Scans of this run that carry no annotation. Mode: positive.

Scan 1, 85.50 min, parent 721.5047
595.4851/100.0
636.1936/65.5
704.5613/60.3
703.7644/50.2
662.6611/36.2
661.6345/30.2
663.5272/30.1
184.1206/25.5
469.1371/23.3
678.6326/22.9

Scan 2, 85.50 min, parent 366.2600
154.1198/100.0
268.2957/38.0
123.1170/32.7
179.7849/31.4
292.3515/29.0
208.2548/24.4
291.8540/23.9
163.0589/23.4

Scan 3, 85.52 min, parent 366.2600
348.3277/100.0
154.1107/43.4
309.1576/42.1
349.2993/35.9
280.9099/31.1
306.1136/22.7
322.2690/21.7
132.1266/21.7
308.1587/21.5
331.3506/19.3

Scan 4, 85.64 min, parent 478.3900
419.8510/100.0
322.9141/28.0
360.8377/27.3
304.9034/13.3
418.8553/8.4

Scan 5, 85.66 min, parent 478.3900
461.4139/100.0
393.1801/57.5
418.3026/57.1
459.7116/54.5
419.1292/54.2
443.0953/52.8
420.1975/48.8
179.1098/33.3
442.2908/32.1
435.4014/29.2

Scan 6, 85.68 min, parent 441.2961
423.4784/100.0
357.2065/64.1
381.3473/56.1
315.1936/51.3
399.2997/28.6
383.3471/27.2
269.3165/26.2
424.4220/24.2
356.2090/24.1
382.3824/21.1

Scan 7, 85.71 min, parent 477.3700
459.3129/100.0
460.3740/81.2
417.3726/44.2
419.4330/35.9
392.1706/32.4
418.5039/20.4
433.3031/16.7
461.4760/14.4
393.2930/13.5
421.4150/13.2

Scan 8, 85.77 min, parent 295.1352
238.2027/100.0
277.2916/83.2
140.1671/15.9
237.1353/11.7
138.1390/11.4
198.1857/10.7
235.1789/10.7
239.1078/8.1
259.2820/7.8
197.2387/7.6

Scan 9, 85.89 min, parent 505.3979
487.4821/100.0
445.3300/47.8
497.1101/44.7
488.4607/40.6
447.3667/36.6
420.4094/27.0
463.2805/19.9
421.1883/16.8
389.3058/13.1
281.2366/12.9

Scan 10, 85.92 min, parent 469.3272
451.3778/100.0
452.4443/78.2
409.2938/61.7
329.2491/56.4
385.2587/50.9
427.4326/28.8
411.2141/24.3
213.1228/22.9
439.1633/12.4
433.4598/11.1

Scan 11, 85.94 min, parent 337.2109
319.2739/100.0
277.1386/38.0
320.2281/24.0
279.1081/21.3
301.3404/21.1
278.1903/15.4
178.9500/14.0
295.2452/12.9
253.1381/10.1
259.2177/9.3

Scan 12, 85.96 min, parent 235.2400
118.1276/100.0
178.1881/22.5
138.1843/17.4
192.9961/13.9
217.1686/5.7
153.1886/4.2

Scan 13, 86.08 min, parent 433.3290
415.4507/100.0
321.0056/92.9
322.8227/88.7
289.1325/86.9
275.2126/75.9
416.2862/61.7
141.1849/38.0
375.2142/29.4
293.1644/29.4
372.9990/20.0

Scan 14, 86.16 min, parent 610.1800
355.0687/100.0
285.0085/29.8
221.0835/24.9
299.0605/22.3
239.0940/16.1
149.0443/14.8
281.0500/13.3
415.0349/9.1
400.9834/8.6
418.9935/8.1

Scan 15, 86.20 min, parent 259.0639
162.1406/100.0
241.2426/38.0
185.1854/34.4
199.2175/33.2
198.0929/29.5
202.2548/22.6
229.1834/19.3
217.2595/18.3
200.1494/12.5
90.0951/10.6

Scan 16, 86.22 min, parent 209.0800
191.1318/100.0
149.0143/99.9
166.9841/53.9
152.1083/18.8
192.2225/6.8
153.0893/6.2
150.9628/4.9
123.1237/4.4

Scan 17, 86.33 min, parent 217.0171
157.1647/100.0
158.0417/40.9
199.2248/31.5
176.0795/24.8
173.1438/21.8
175.0338/9.5
155.0665/9.2
156.0390/7.5
141.8900/4.9

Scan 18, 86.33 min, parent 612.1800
285.0083/100.0
357.0655/93.5
287.0056/82.5
355.0682/74.0
149.0442/73.4
221.0836/67.8
299.0604/47.0
239.0935/40.4
286.0084/40.3
301.0582/38.4

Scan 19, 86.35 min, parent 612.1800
357.0581/100.0
355.0647/57.3
356.0877/35.1
595.4769/17.6
594.4592/8.0
579.1660/7.5
373.2599/7.0
283.2069/6.0
552.1313/5.9
281.0890/5.0

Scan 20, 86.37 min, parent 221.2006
164.1583/100.0
138.0921/90.5
203.2137/34.8
124.1225/30.6
178.1589/27.3
136.1383/22.8
161.1256/21.8
204.1093/19.0
179.1517/17.2
163.1189/13.5

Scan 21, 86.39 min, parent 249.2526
132.1379/100.0
118.1224/39.1

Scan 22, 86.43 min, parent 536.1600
299.0607/100.0
281.0501/56.7
415.0350/55.4
149.0444/37.8
476.8686/33.3
359.0271/15.9
167.0549/15.8
417.8555/14.1
503.1054/12.4
344.9755/11.1

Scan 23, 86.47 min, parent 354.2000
103.0480/100.0
175.1058/62.4
118.0932/47.1
337.2695/34.0

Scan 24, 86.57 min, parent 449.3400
431.3689/100.0
389.2840/49.1
433.2086/43.9
432.3573/32.5
363.9973/28.4
309.2840/23.7
391.1799/21.4
405.3712/20.2
290.3078/19.1
392.2155/18.7

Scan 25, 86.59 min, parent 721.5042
595.5069/100.0
703.7205/91.6
636.1804/77.5
661.5591/59.7
704.4253/42.4
702.8295/29.9
660.8906/29.6
603.7336/26.1
686.6139/25.6
575.5796/23.0

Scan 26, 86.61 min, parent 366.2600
348.3619/100.0
349.3116/49.4
268.3164/38.8
306.2591/36.9
154.1574/34.3
309.1336/32.3
324.2129/32.2
280.9995/31.5
221.1270/29.5
331.3075/23.0

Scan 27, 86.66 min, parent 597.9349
537.9072/100.0
581.5762/46.5
513.1567/40.4
580.6463/38.7
579.5361/34.9
536.5654/11.9
539.0001/11.4
297.2484/9.9
562.4725/8.8
533.3719/7.5

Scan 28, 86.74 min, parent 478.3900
419.8512/100.0
322.9140/29.9
360.8383/27.4
304.9034/15.3
418.8559/9.3
478.3919/6.7
437.8602/4.2
179.0357/4.1

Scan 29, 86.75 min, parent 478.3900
460.2742/100.0
419.1843/42.2
461.3250/42.1
393.7439/35.7
418.2706/33.5
420.1161/29.6
392.7436/26.6
421.1972/18.0
417.3039/16.6
360.9688/14.1

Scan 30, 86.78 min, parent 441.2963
423.3052/100.0
315.2752/50.0
357.1781/48.7
381.3909/42.1
424.3664/38.4
356.0010/30.1
399.2548/30.1
269.2760/26.5
382.3620/25.8
311.2043/19.4

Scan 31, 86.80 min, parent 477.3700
460.4272/100.0
459.5002/85.5
419.2379/34.3
417.3221/27.2
392.1173/25.4
441.4923/24.2
418.3655/17.3
375.2833/12.7
442.3531/11.5
393.2364/10.5

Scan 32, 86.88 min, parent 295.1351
238.2615/100.0
277.3054/57.2
278.2888/44.9
235.1206/25.6
140.1758/25.1
181.2088/23.1
180.2341/15.4
237.2466/13.6
220.2756/10.3
207.1375/5.9

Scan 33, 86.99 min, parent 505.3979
487.4472/100.0
497.0736/52.9
420.0302/26.2
421.0971/24.9
488.3693/23.0
447.5096/19.9
387.1114/18.7
445.4005/18.0
417.0006/15.2
343.1768/14.1

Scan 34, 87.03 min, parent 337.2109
319.3199/100.0
277.1692/29.5
179.0535/20.7
320.3061/19.7
279.2533/16.5
252.2124/9.2
280.3221/9.2
238.2583/9.0
251.0673/7.9
252.9616/6.8

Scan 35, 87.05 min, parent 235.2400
118.1054/100.0
178.1494/21.2
138.1029/14.1
192.9854/11.6
217.1423/6.3

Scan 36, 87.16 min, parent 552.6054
534.6764/100.0
535.5903/68.4
296.3398/46.1
496.4183/24.9
313.1819/20.3
492.3659/11.8
467.2234/8.5
493.3174/7.8
495.3934/7.8
468.3376/6.5

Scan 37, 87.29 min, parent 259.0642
162.1137/100.0
199.1787/70.2
241.2104/70.1
217.1039/60.3
185.0676/47.2
198.2504/45.6
202.1642/38.4
203.1222/32.5
200.1585/28.5
231.2485/27.4

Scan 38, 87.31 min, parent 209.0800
191.0208/100.0
149.0225/71.9
167.0020/45.8
152.1322/10.8
192.0312/4.9
151.1697/4.2

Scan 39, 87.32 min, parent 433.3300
98.9840/100.0
210.9496/28.4
208.9526/22.6
149.0229/8.2
154.1198/7.1
320.9178/4.6

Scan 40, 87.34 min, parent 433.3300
320.9985/100.0
415.3722/79.6
289.2130/71.3
275.2186/67.2
416.3547/63.3
323.0319/48.8
375.2485/24.0
307.3444/20.7
293.1801/17.7
345.2835/14.1

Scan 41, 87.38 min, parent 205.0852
162.9910/100.0
148.9833/58.9
187.2030/42.7
163.9759/36.0
147.0154/28.5
145.0562/18.7
104.1042/16.6
188.1627/9.7
121.0119/6.4

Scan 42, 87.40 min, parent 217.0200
157.1474/100.0
176.0591/36.2
199.1973/32.5
173.1589/29.1
158.0618/23.7
155.0894/21.4
200.0844/13.1
175.1554/12.6
156.1051/9.2
159.2084/6.6

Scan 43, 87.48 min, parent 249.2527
132.1380/100.0
118.1224/35.9

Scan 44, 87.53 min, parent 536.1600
299.0607/100.0
415.0350/57.3
281.0502/55.5
149.0444/36.3
476.8687/36.1
167.0549/15.6
359.0272/15.1
417.8552/14.6
344.9750/11.7
503.1058/10.4

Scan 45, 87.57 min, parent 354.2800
103.0875/100.0
175.1335/59.6
118.1130/48.1
337.2967/32.4

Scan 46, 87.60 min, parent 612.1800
357.0662/100.0
355.0687/55.4
356.0690/36.2
285.0085/25.0
221.0836/24.9
287.0054/21.5
149.0443/18.6
299.0607/16.9
239.0941/16.2
301.0575/12.7

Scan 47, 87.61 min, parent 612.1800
357.0610/100.0
355.0732/59.1
356.1030/31.9
579.1866/11.9
595.4182/11.2
594.6151/11.0
593.7372/7.0
527.2264/7.0
221.0878/6.2
371.1326/4.9

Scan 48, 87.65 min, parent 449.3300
195.0302/100.0
109.1014/79.0
106.9000/76.4
300.7990/65.8
369.7026/63.2
231.8149/61.5
343.1383/61.2
324.3357/59.7
279.7010/54.8
263.0201/54.5

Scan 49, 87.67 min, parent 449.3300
431.4349/100.0
433.2310/34.3
290.1653/30.7
432.3576/22.2
390.0481/21.9
389.2453/19.4
367.4276/16.8
391.3140/16.0
291.2130/13.5
349.3318/13.0

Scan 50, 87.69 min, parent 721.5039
703.8485/100.0
595.3933/63.1
636.3236/49.8
704.6600/47.5
661.2443/46.3
661.8787/31.8
574.6234/29.7
184.0952/26.3
702.9415/25.2
663.7476/24.9

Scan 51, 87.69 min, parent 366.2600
154.1197/100.0
268.2977/65.0
281.1135/56.1
227.0398/41.1
145.9158/34.0
348.3293/31.6
97.9024/30.3

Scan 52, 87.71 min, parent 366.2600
348.2746/100.0
349.2378/42.7
306.1653/23.1
154.0847/17.4
294.3603/15.6
309.1235/15.6
308.1759/14.4
307.1974/13.0
239.1044/10.6
281.2300/9.5

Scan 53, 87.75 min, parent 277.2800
146.0907/100.0
132.1465/42.6
259.1501/13.3
220.2156/10.2
219.1931/4.7
235.1653/4.7

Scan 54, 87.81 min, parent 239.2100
221.2104/100.0
182.1933/42.4
222.2022/36.4
196.1378/29.6
124.1081/21.2
166.1898/19.2
197.0680/16.9
179.1037/16.4
139.1227/15.5
138.1389/13.0

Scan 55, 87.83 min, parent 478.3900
419.8510/100.0
360.8372/33.7
322.9137/31.5
304.9026/15.1
418.8543/11.3
478.3874/9.8

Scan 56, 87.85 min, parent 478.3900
460.2840/100.0
461.3600/84.4
393.2206/51.5
418.3324/35.4
420.0661/33.3
419.2606/25.2
394.0944/20.0
443.3697/17.8
437.2840/16.6
359.3630/15.0

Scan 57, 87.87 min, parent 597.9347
580.6296/100.0
581.5205/86.9
579.5745/68.4
513.1555/44.6
537.3916/36.7
510.0084/35.9
538.3632/22.0
539.6300/19.6
540.5347/19.5
435.2443/17.3

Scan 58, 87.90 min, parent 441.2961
423.3503/100.0
315.1843/55.8
424.2309/44.1
357.2308/42.2
355.9348/28.2
311.2121/27.0
185.1230/21.7
399.3386/19.7
383.2551/17.9
335.3240/17.6

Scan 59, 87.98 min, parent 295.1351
238.2216/100.0
277.3434/60.9
278.3432/55.0
196.2380/26.2
181.2314/18.8
237.1918/13.0
253.2692/8.9
195.2243/8.5
220.2403/8.1
259.3134/7.0

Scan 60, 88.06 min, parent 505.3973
487.4824/100.0
445.4868/47.1
488.4829/45.8
496.8507/42.3
447.2806/28.7
420.2899/23.8
343.1637/21.0
389.2532/19.1
421.3105/18.5
489.3112/17.3

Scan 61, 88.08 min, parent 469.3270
451.3389/100.0
385.2424/66.0
452.4450/47.1
329.3036/37.0
427.5048/29.5
409.4027/28.3
411.3072/24.1
433.1373/16.1
213.1681/14.6
339.3779/14.3

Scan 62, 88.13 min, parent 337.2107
319.3177/100.0
277.2152/33.3
320.2534/30.0
279.1748/24.5
179.0784/18.6
253.0367/18.5
280.3128/16.6
278.2527/14.4
123.9631/9.7
262.2293/8.0

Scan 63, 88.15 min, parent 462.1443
445.2296/100.0
444.5457/15.2

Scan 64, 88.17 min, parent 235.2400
118.1563/100.0
178.2123/22.6
138.1537/18.4
193.0366/13.2
132.1438/8.8
217.2019/5.1

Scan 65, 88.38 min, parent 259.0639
162.1384/100.0
199.2035/66.3
185.0781/36.7
229.2173/35.1
200.2121/31.9
241.2366/30.1
202.2034/20.2
242.0914/18.0
217.1494/14.7
163.1698/11.4

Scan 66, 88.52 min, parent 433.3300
98.9840/100.0
210.9492/12.1
149.0232/8.4
208.9524/7.1

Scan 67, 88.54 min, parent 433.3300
320.9951/100.0
322.9836/79.2
289.1857/77.4
275.1180/74.9
415.3902/74.4
416.3732/57.1
141.1076/43.7
127.1681/38.2
155.1802/30.8
375.2995/26.6

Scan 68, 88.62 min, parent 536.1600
299.0611/100.0
415.0356/54.6
281.0505/53.4
476.8690/42.4
149.0446/35.5
417.8559/15.9
167.0551/15.6
359.0278/15.2
344.9759/10.9
221.0839/10.3

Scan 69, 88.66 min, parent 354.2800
103.0440/100.0
175.0533/61.5
118.0667/53.3
337.2520/30.1

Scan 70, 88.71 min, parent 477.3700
459.3687/100.0
460.4139/94.4
417.2869/24.3
419.1113/21.6
468.6711/19.5
418.2590/18.5
420.2347/17.0
371.1830/12.4
393.1324/12.0
435.3633/11.2

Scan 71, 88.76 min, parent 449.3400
431.4343/100.0
432.4168/43.8
291.2408/33.1
391.2126/28.8
433.3193/26.0
389.3011/25.2
141.1627/16.4
348.8682/15.4
142.1604/14.2
229.1460/12.8

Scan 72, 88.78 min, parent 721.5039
703.5674/100.0
595.4564/99.1
636.3118/72.6
663.6415/58.2
704.5465/51.3
592.9823/45.3
661.6588/42.0
637.4150/37.3
594.6470/31.3
705.4781/27.6

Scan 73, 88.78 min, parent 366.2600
154.1200/100.0
268.2991/38.5
355.1443/32.2
198.9198/30.2
198.2222/27.9
288.7079/27.7
120.8497/27.6
223.7941/24.9
125.8638/24.7
308.1385/24.1

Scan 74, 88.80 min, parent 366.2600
348.2810/100.0
349.3909/46.3
306.2735/39.2
154.1712/34.0
320.2649/31.0
309.1575/29.4
307.2146/24.7
321.3528/23.9
308.2138/20.6
330.2293/20.3

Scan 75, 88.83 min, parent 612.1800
357.0661/100.0
355.0688/56.5
356.0695/33.3
221.0838/30.6
285.0083/28.7
149.0443/22.8
287.0059/19.8
299.0610/19.2
301.0582/18.8
239.0937/14.6

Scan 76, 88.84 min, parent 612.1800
357.0663/100.0
355.0849/58.1
356.0740/40.6
595.4429/14.3
594.6244/14.1
579.2538/10.5
372.9608/9.3
593.8573/7.0
527.2887/6.7
371.0486/5.7

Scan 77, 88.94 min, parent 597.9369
580.6011/100.0
579.5228/63.1
513.1464/54.6
581.5980/31.4
540.3344/29.3
537.3908/25.5
512.2433/20.6
538.0948/16.4
555.4420/14.5
385.3541/13.0

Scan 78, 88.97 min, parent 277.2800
146.1316/100.0
132.0708/29.4
259.2547/10.6
220.1851/6.8
260.1295/4.9
249.2319/4.5
217.1658/4.2

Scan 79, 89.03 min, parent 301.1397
283.2014/100.0
240.2235/51.4
284.1958/35.8
255.2621/22.0
245.0506/19.0
140.1817/16.7
171.0178/16.3
219.0869/16.2
242.1395/14.4
244.2362/12.9

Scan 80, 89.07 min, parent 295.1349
238.2086/100.0
277.2059/70.3
278.2424/34.4
196.2167/27.5
181.1513/23.7
235.2183/19.1
237.1519/11.5
138.9967/11.1
195.1910/10.2
252.1593/8.7

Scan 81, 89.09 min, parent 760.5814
184.0256/100.0
743.0220/19.1
280.9537/9.7
547.5578/7.5
700.7323/7.2
743.8656/7.0
505.2088/6.3
503.3523/5.5
282.1150/5.5
504.3540/5.2

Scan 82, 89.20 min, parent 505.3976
487.4480/100.0
488.2989/29.9
497.1440/21.5
447.3389/17.9
445.4892/16.9
420.1967/15.7
421.0485/11.2
448.3624/9.0
281.0397/8.4
336.0970/7.8

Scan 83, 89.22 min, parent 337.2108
319.2510/100.0
277.2357/55.7
320.2154/29.8
253.1431/19.0
279.2944/15.1
295.3095/14.8
294.3205/14.6
293.2560/10.6
179.0893/10.4
193.1279/9.9

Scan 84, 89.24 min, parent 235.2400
118.1009/100.0
178.1522/18.9
138.0836/16.7
193.0174/10.7
132.0710/5.2
217.1696/4.9

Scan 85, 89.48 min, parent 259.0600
162.1003/100.0
241.1348/52.3
185.1609/44.5
217.1350/35.2
229.2289/27.3
202.0982/27.2
199.2518/27.1
200.1335/17.2
242.2243/16.3
213.1769/13.0

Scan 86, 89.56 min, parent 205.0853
163.0833/100.0
148.9532/79.2
187.0175/37.6
188.2301/26.9
104.1144/25.0
163.9913/20.9
105.0357/17.6
146.9569/16.0
162.0620/13.5
177.1394/10.3

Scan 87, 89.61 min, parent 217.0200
157.0372/100.0
199.1828/44.7
158.0074/39.5
176.0025/39.1
198.2370/22.9
173.1125/20.7
59.0240/11.7
156.1193/10.3
175.0682/9.9
155.1837/7.2

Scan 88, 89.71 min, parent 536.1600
299.0608/100.0
281.0503/55.5
415.0353/54.4
476.8688/52.9
149.0444/39.4
417.8557/20.7
359.0274/14.9
167.0550/14.1
344.9757/11.4
503.1060/10.6

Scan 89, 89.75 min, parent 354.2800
103.0547/100.0
175.1085/62.9
118.1200/56.5
337.2410/30.2
336.3566/6.6

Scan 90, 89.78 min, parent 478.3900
419.8512/100.0
322.9137/34.9
360.8374/29.6
418.8540/16.4
304.9036/13.8
478.3941/5.1
437.8617/4.2
263.9001/4.2

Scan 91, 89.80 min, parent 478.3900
460.3041/100.0
461.3715/74.8
420.2290/33.4
418.2442/27.6
393.1391/26.8
418.9578/17.5
462.2754/17.3
421.3446/16.5
432.3400/15.0
361.0109/13.5

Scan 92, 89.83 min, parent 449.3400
123.1166/100.0
366.8818/73.0
301.8055/61.0
262.1577/59.8
167.1088/56.7
346.8287/56.5
203.9894/54.9
106.9009/53.7
195.0307/53.6
106.9386/52.8

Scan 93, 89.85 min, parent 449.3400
431.4097/100.0
432.4102/31.9
389.1808/23.9
391.2161/23.7
433.2687/22.1
291.1554/19.9
290.0450/18.7
309.2234/12.0
361.6664/10.6
375.2988/10.2

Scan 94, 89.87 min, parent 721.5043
703.5649/100.0
595.3521/79.7
636.2466/46.7
691.3782/34.3
675.8654/33.9
637.1191/32.9
704.7837/28.9
662.7701/28.4
663.7844/28.1
184.0746/26.2

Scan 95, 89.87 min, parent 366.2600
154.1202/100.0
268.2984/67.9
206.0457/31.8
336.2534/28.9
239.8973/28.1
321.7202/25.4
109.1417/24.9
306.1005/23.5

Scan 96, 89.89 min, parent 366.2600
348.2534/100.0
349.2880/42.8
306.1824/31.2
308.1475/22.2
154.0825/20.4
307.1242/13.6
281.0977/13.0
324.1974/10.2
358.0162/9.1
292.2304/7.9

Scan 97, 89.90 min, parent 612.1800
357.0662/100.0
285.0088/91.6
287.0062/73.6
355.0693/63.2
149.0444/59.1
221.0838/54.5
286.0091/43.2
299.0609/42.8
301.0583/36.1
239.0941/35.0

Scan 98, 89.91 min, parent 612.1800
357.0728/100.0
355.0590/74.2
356.0819/41.2
595.3439/13.2
579.1185/13.1
594.5088/10.0
283.0559/7.2
593.7468/6.8
527.2734/5.9
221.0739/5.6

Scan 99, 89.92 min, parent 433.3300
98.9839/100.0
210.9498/25.9
208.9527/18.2
149.0237/8.3
238.9983/6.6

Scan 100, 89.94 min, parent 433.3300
320.9223/100.0
289.0198/62.5
416.3044/59.4
415.3777/56.7
141.0259/55.1
275.1970/53.9
322.9864/46.7
127.0178/44.9
307.1901/21.1
269.0847/20.5

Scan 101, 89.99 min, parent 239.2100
221.2069/100.0
182.1510/42.3
222.1468/36.8
196.1072/27.3
166.1553/22.3
124.1050/21.2
139.1117/18.6
179.0677/18.3
197.0594/17.5
138.0879/13.4

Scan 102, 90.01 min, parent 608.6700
590.7437/100.0
591.7180/76.9
552.4381/14.8
463.3501/5.5
548.6735/5.2
524.2996/4.7
550.7159/4.7
549.5673/4.4

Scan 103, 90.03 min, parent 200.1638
158.0563/100.0
140.0976/29.4
139.1436/11.5
182.1133/8.2
142.0573/5.3

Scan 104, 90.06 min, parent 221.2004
164.1651/100.0
138.1716/76.6
203.2102/31.3
178.1152/26.3
161.1101/17.6
164.9535/12.0
179.1641/9.1
139.1104/7.8
122.1291/7.3
179.9899/7.0

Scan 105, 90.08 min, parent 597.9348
579.5616/100.0
581.5299/98.0
538.0905/92.7
580.4785/86.7
512.8829/64.0
513.5272/63.3
539.5551/59.3
537.1035/56.9
371.2966/36.6
351.2551/21.5

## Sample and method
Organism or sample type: Homo sapiens
Acquired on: LTQ Orbitrap Velos
Run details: method: lipidomics, positive mode, LTQ Orbitrap Velos, HSS T3 column; extract: MPLEx chloroform/methanol, organic phase; time: 48 h; treatment: mock infection; material: primary human airway epithelial cells
Project: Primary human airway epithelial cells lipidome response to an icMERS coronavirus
